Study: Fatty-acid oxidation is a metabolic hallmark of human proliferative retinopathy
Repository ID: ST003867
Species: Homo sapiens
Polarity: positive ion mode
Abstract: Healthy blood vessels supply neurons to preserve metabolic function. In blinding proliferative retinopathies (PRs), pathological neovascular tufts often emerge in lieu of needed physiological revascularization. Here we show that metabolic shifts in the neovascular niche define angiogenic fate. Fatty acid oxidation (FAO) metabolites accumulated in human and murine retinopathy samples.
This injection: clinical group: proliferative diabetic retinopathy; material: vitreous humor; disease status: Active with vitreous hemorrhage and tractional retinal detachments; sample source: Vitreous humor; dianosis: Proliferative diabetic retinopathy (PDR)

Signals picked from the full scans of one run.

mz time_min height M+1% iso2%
135.977 7.97 2.9e5 - -
255.978 7.97 1.9e5 - -
148.097 7.97 1.4e5 - -
285.004 7.97 1.3e5 - -
76.039 7.98 3.2e5 - -
110.060 7.98 2.3e5 7 -
144.982 7.99 8.9e5 - -
133.061 8.00 1.8e6 - -
90.091 8.00 8.3e5 4 -
217.107 8.00 7.6e5 - -
208.972 8.00 7.1e5 4 14
192.999 8.01 1.0e6 4 6
116.107 8.01 4.0e5 6 -
138.055 8.01 2.1e5 - -
312.999 8.01 1.3e5 - -
158.964 8.01 1.3e5 - -
244.154 8.01 1.3e6 11 -
177.025 8.01 1.2e6 4 -
130.050 8.01 8.9e5 - -
155.081 8.01 3.0e5 - -
331.060 8.01 1.2e5 - -
347.034 8.01 1.1e5 - -
146.081 8.02 3.4e5 - -
87.055 8.02 3.2e5 - -
116.034 8.02 1.4e5 - -
169.058 8.03 1.8e6 - -
499.111 8.03 2.0e5 - -
413.063 8.03 1.6e5 - -
327.015 8.03 1.3e5 - -
513.127 8.04 1.1e6 14 -
345.075 8.04 5.3e5 8 -
529.101 8.04 4.1e5 13 -
361.049 8.04 2.9e5 - -
427.079 8.04 2.6e5 - -
250.178 8.04 1.3e5 - -
171.149 8.05 1.8e6 - -
114.091 8.05 1.2e6 7 -
131.118 8.05 9.2e5 5 -
101.071 8.05 7.0e5 - -
155.043 8.05 6.4e5 3 -
681.177 8.05 3.4e5 20 -
316.175 8.05 1.9e5 - -
697.151 8.05 1.5e5 - -
169.052 8.06 1.6e5 - -
375.065 8.07 1.4e6 12 -
222.988 8.07 9.6e5 - -
200.128 8.07 3.8e5 - -
559.090 8.07 3.5e5 12 22
391.039 8.07 3.2e5 - -
209.012 8.07 2.4e5 - -
535.129 8.07 1.2e5 - -
118.065 8.08 7.4e5 - -
168.006 8.08 6.5e5 - -
337.109 8.08 3.9e5 - -
696.196 8.08 3.9e5 19 -
703.180 8.08 1.8e5 - -
134.117 8.08 1.8e5 - -
195.101 8.08 1.5e5 - -
456.281 8.08 1.2e5 - -
241.116 8.08 1.2e5 - -
331.092 8.08 1.1e5 - -
124.037 8.08 2.6e5 - -
186.029 8.08 2.6e5 - -
611.168 8.08 2.3e5 - -
727.140 8.08 2.0e5 45 -
310.999 8.08 1.9e5 - -
171.076 8.09 9.2e5 8 -
231.145 8.09 9.0e5 - -
170.055 8.09 6.2e5 - -
131.047 8.09 4.0e5 - -
193.058 8.09 3.7e5 - -
147.279 8.09 3.0e5 - -
102.055 8.09 2.7e5 - -
129.066 8.09 2.5e5 17 -
169.308 8.09 2.0e5 - -
146.875 8.09 1.9e5 - -
545.114 8.09 1.6e5 - -
168.810 8.09 1.4e5 - -
186.035 8.10 1.4e6 3 9
106.086 8.10 8.8e5 - -
711.167 8.10 7.7e5 28 -
304.175 8.10 6.3e5 14 -
224.986 8.10 1.4e5 - -
205.086 8.10 1.3e5 - -
377.063 8.10 1.1e5 - -
256.118 8.11 2.7e5 - -
619.154 8.11 1.3e5 65 -
689.176 8.11 1.2e5 - -
521.125 8.11 1.2e5 - -
214.084 8.11 1.2e5 - -
695.193 8.12 1.5e6 - -
76.076 8.12 5.5e5 - -
544.120 8.12 3.4e5 - -
479.050 8.12 2.0e5 - -
185.028 8.12 1.5e5 - -
113.060 8.12 1.3e5 - -
148.082 8.12 1.2e5 - -
203.114 8.13 3.8e5 - -
695.694 8.13 1.4e5 - -
528.146 8.14 7.3e5 18 -
360.094 8.14 3.7e5 11 -
128.071 8.14 3.5e5 - -
186.112 8.14 1.8e5 - -
218.125 8.14 1.6e5 - -
427.079 8.16 2.7e5 - -
84.044 8.17 9.0e5 - -
157.097 8.17 2.2e5 - -
173.081 8.17 1.6e5 - -
177.102 8.17 1.4e5 - -
144.982 8.18 8.9e5 - -
217.107 8.18 6.7e5 - -
328.085 8.18 4.8e5 15 -
496.136 8.18 4.1e5 18 -
254.136 8.18 1.9e5 - -
396.073 8.18 1.8e5 - -
327.015 8.18 1.1e5 - -
465.131 8.19 2.5e5 - -
297.080 8.20 3.7e5 10 -
176.008 8.20 3.0e5 - -
365.067 8.20 1.6e5 - -
434.125 8.20 1.4e5 - -
187.126 8.21 3.8e5 - -
138.052 8.21 1.4e5 - -
296.009 8.22 2.2e5 - -
77.073 8.23 1.4e5 - -
98.058 8.23 1.2e5 - -
140.107 8.23 1.2e5 - -
217.129 8.25 1.1e6 8 -
217.107 8.25 7.0e5 - -
239.111 8.25 4.1e5 10 -
255.085 8.25 2.0e5 - -
242.925 8.27 1.4e5 - -
290.160 8.28 1.7e6 12 -
141.000 8.28 9.2e5 - -
302.160 8.28 2.3e5 16 -
250.178 8.28 1.8e5 18 -
160.023 8.28 1.4e5 - -
268.052 8.28 2.5e5 11 -
252.078 8.28 1.3e5 - -
191.066 8.28 1.3e5 - -
266.152 8.28 1.1e5 - -
114.091 8.29 7.5e5 - -
217.107 8.29 6.8e5 - -
226.951 8.29 4.6e5 4 -
230.096 8.29 3.4e5 9 -
164.930 8.29 1.5e5 - -
184.985 8.30 7.2e5 - -
149.023 8.30 6.4e5 - -
100.076 8.30 4.1e5 - -
90.977 8.30 2.2e5 - -
146.117 8.30 2.0e5 - -
132.077 8.31 1.0e6 - -
125.986 8.31 4.6e5 - -
202.118 8.31 4.0e5 - -
158.964 8.33 2.0e5 - -
184.985 8.34 1.1e6 - -
182.985 8.35 4.8e5 - -
141.959 8.35 3.1e5 - -
190.107 8.35 1.3e5 - -
137.071 8.36 1.6e6 8 -
276.180 8.36 4.6e5 17 -
312.015 8.36 1.1e5 - -
176.040 8.37 1.5e6 - -
248.164 8.37 4.8e5 13 -
171.036 8.37 3.7e5 - -
192.014 8.37 2.7e5 - -
302.196 8.37 1.1e5 - -
482.143 8.37 1.1e5 - -
263.146 8.38 1.6e6 8 -
307.110 8.38 1.1e6 10 -
152.022 8.38 1.0e6 6 -
118.065 8.38 8.0e5 - -
172.030 8.38 5.7e5 - -
329.092 8.38 4.0e5 - -
341.047 8.38 1.6e5 - -
286.125 8.38 1.3e5 - -
115.050 8.38 1.2e5 - -
547.267 8.38 1.2e5 - -
416.197 8.39 5.7e5 13 -
438.179 8.39 4.2e5 - -
155.056 8.39 2.8e5 - -
351.136 8.39 2.2e5 - -
137.045 8.39 2.1e5 - -
373.118 8.39 1.4e5 - -
177.074 8.39 1.2e5 - -
482.205 8.39 1.1e5 - -
138.091 8.39 1.1e5 - -
114.066 8.41 1.6e6 - -
220.067 8.41 5.7e5 15 -
113.071 8.41 2.3e5 - -
214.059 8.41 1.4e5 - -
198.085 8.42 1.5e6 6 -
132.081 8.42 1.9e5 - -
236.041 8.42 1.3e5 - -
286.128 8.42 5.0e5 16 -
249.173 8.42 1.8e5 - -
240.102 8.43 5.2e5 16 -
70.065 8.43 1.6e5 - -
139.988 8.44 1.4e6 - -
226.951 8.44 1.9e5 - -
313.148 8.44 1.8e5 - -
291.166 8.44 1.5e5 - -
219.142 8.45 1.6e6 5 -
143.959 8.45 9.9e5 - -
140.996 8.45 8.7e5 - -
189.123 8.46 4.4e5 - -
199.056 8.46 2.2e5 - -
240.120 8.46 1.4e5 - -
140.962 8.47 5.6e5 - -
159.065 8.47 1.5e5 - -
142.086 8.48 3.6e5 - -
306.894 8.48 1.7e5 - -
341.168 8.49 8.3e5 14 -
142.991 8.49 5.1e5 - -
143.959 8.50 1.8e6 - -
146.980 8.50 4.4e5 - -
175.108 8.50 1.3e5 - -
111.020 8.52 4.8e5 - -
173.081 8.52 1.1e5 - -
302.196 8.53 1.7e5 20 -
90.977 8.53 1.5e5 - -
118.086 8.54 1.8e6 - -
276.119 8.54 3.0e5 11 -
112.018 8.54 2.4e5 - -
147.952 8.54 1.5e5 - -
226.012 8.55 5.1e5 7 37
188.978 8.55 3.4e5 - -
99.512 8.55 2.4e5 - -
163.965 8.55 2.3e5 - -
115.964 8.55 2.2e5 - -
182.022 8.55 2.1e5 - -
116.972 8.55 1.7e5 - -
198.087 8.55 1.5e6 8 -
217.107 8.55 7.2e5 - -
161.969 8.55 6.1e5 - -
125.972 8.55 2.9e5 - -
114.956 8.55 2.8e5 - -
98.961 8.55 1.5e5 - -
72.081 8.56 2.9e5 - -
181.014 8.56 1.7e5 - -
104.070 8.57 7.0e5 - -
111.020 8.57 5.7e5 - -
264.119 8.57 1.3e5 - -
127.968 8.58 1.1e5 - -
151.035 8.59 1.1e6 - -
110.009 8.60 8.7e5 - -
128.019 8.60 5.6e5 - -
104.070 8.61 1.9e6 4 -
153.033 8.61 1.1e6 - -
141.000 8.61 8.8e5 - -
125.986 8.61 7.2e5 - -
214.084 8.61 1.1e5 - -
114.091 8.63 7.6e5 - -
95.044 8.63 5.4e5 3 -
206.140 8.63 5.1e5 - -
165.113 8.63 1.4e5 - -
257.939 8.64 3.6e5 12 31
298.966 8.64 3.1e5 - -
307.122 8.64 2.6e5 - -
275.950 8.64 1.4e5 - -
250.950 8.64 1.3e5 - -
300.961 8.64 1.1e5 - -
83.536 8.65 5.5e5 - -
218.983 8.65 1.5e5 - -
95.044 8.66 9.4e5 - -
124.041 8.66 5.3e5 - -
83.037 8.66 5.0e5 - -
114.558 8.66 3.7e5 - -
141.051 8.66 3.6e5 15 23
193.062 8.66 3.3e5 - -
164.067 8.66 3.1e5 16 13
337.969 8.66 2.9e5 - -
83.039 8.66 2.4e5 - -
423.955 8.66 2.1e5 - -
240.953 8.66 1.7e5 - -
100.112 8.66 1.6e5 - -
73.532 8.66 1.4e5 - -
182.962 8.66 1.4e5 - -
277.073 8.66 1.3e5 - -
314.953 8.66 1.3e5 - -
287.959 8.66 1.3e5 - -
424.955 8.66 1.1e5 - -
243.000 8.67 1.0e6 12 21
224.990 8.67 6.0e5 11 12
152.032 8.67 4.8e5 - -
309.974 8.67 4.7e5 31 38
291.976 8.67 4.5e5 - -
286.958 8.67 3.6e5 - -
268.948 8.67 3.5e5 - -
268.960 8.67 3.1e5 28 39
100.024 8.67 3.0e5 - -
255.091 8.67 2.7e5 - -
200.973 8.67 2.6e5 - -
355.980 8.67 2.2e5 - -
151.246 8.67 1.8e5 - -
269.948 8.67 1.5e5 - -
292.977 8.67 1.5e5 - -
165.051 8.67 1.4e5 - -
293.974 8.67 1.4e5 - -
288.956 8.67 1.3e5 - -
94.544 8.67 1.2e5 - -
338.970 8.67 1.2e5 - -
270.945 8.67 1.2e5 - -
150.825 8.67 1.2e5 - -
82.014 8.68 1.7e6 2 13
94.545 8.68 6.4e5 - -
146.030 8.68 3.4e5 - -
170.046 8.68 3.2e5 14 -
83.014 8.68 2.3e5 - -
269.011 8.68 2.0e5 - -
268.013 8.68 2.0e5 - -
323.091 8.68 2.0e5 - -
378.996 8.68 1.2e5 - -
83.060 8.69 1.4e6 4 -
197.041 8.69 3.8e5 16 15
73.532 8.69 1.7e5 - -
91.542 8.69 1.6e5 - -
238.067 8.69 1.2e5 - -
163.123 8.69 5.1e5 17 -
151.039 8.69 4.7e5 - -
262.128 8.69 3.1e5 17 -
262.165 8.70 2.6e5 - -
151.039 8.70 1.5e5 - -
245.161 8.72 9.3e5 11 -
214.095 8.72 1.2e5 - -
84.081 8.73 3.1e5 - -
203.139 8.74 1.4e6 9 -
146.092 8.74 4.0e5 - -
166.053 8.74 1.4e5 - -
260.149 8.75 2.1e5 12 -
280.993 8.76 3.7e5 - -
168.016 8.76 1.2e6 - -
239.966 8.76 8.1e5 14 14
257.977 8.76 3.5e5 - -
81.520 8.76 2.3e5 - -
198.940 8.76 1.8e5 - -
129.979 8.77 1.2e6 - -
111.039 8.77 8.8e5 - -
100.076 8.77 4.3e5 - -
216.950 8.77 1.9e5 - -
250.178 8.78 2.3e5 - -
266.151 8.78 1.8e5 - -
230.186 8.78 1.8e5 - -
208.039 8.79 1.6e6 7 -
144.982 8.79 1.2e6 - -
152.947 8.79 6.5e5 - -
330.170 8.79 4.0e5 29 -
193.974 8.79 3.1e5 - -
133.976 8.79 1.9e5 - -
298.042 8.79 1.4e5 - -
339.068 8.79 1.3e5 - -
147.990 8.79 1.3e5 - -
129.979 8.80 1.8e6 2 -
122.547 8.80 1.2e6 - -
282.905 8.80 8.0e5 - -
176.128 8.80 3.6e5 - -
172.133 8.80 2.8e5 - -
250.938 8.80 2.8e5 - -
102.970 8.80 2.4e5 - -
128.982 8.80 1.2e5 - -
214.084 8.80 1.2e5 - -
344.875 8.81 1.1e6 3 -
385.902 8.81 9.7e5 9 -
171.005 8.81 7.8e5 10 -
474.833 8.81 4.8e5 11 -
70.013 8.81 3.6e5 - -
97.991 8.81 2.5e5 - -
412.862 8.81 2.4e5 - -
126.983 8.81 2.4e5 - -
91.027 8.81 2.4e5 - -
323.931 8.81 2.2e5 - -
300.915 8.81 2.1e5 - -
112.978 8.81 1.9e5 - -
403.912 8.81 1.5e5 - -
236.921 8.81 1.5e5 - -
99.531 8.82 1.2e6 - -
205.120 8.82 8.4e5 8 -
81.520 8.82 7.3e5 - -
259.937 8.82 4.3e5 - -
203.793 8.82 3.2e5 - -
102.535 8.82 3.1e5 - -
218.910 8.82 3.0e5 - -
168.010 8.82 2.2e5 - -
203.790 8.82 1.5e5 - -
154.005 8.82 1.3e5 - -
426.928 8.82 1.2e5 - -
288.075 8.82 1.2e5 - -
145.049 8.83 1.7e6 6 -
185.023 8.83 1.3e6 6 -
362.886 8.83 6.3e5 - -
79.018 8.83 5.5e5 - -
242.079 8.83 4.7e5 - -
88.952 8.83 2.8e5 - -
604.791 8.83 1.5e5 - -
162.007 8.83 1.4e5 - -
226.105 8.83 1.3e6 13 -
94.065 8.83 5.5e5 - -
73.065 8.83 1.4e5 - -
257.940 8.83 1.2e5 - -
125.989 8.84 3.6e5 - -
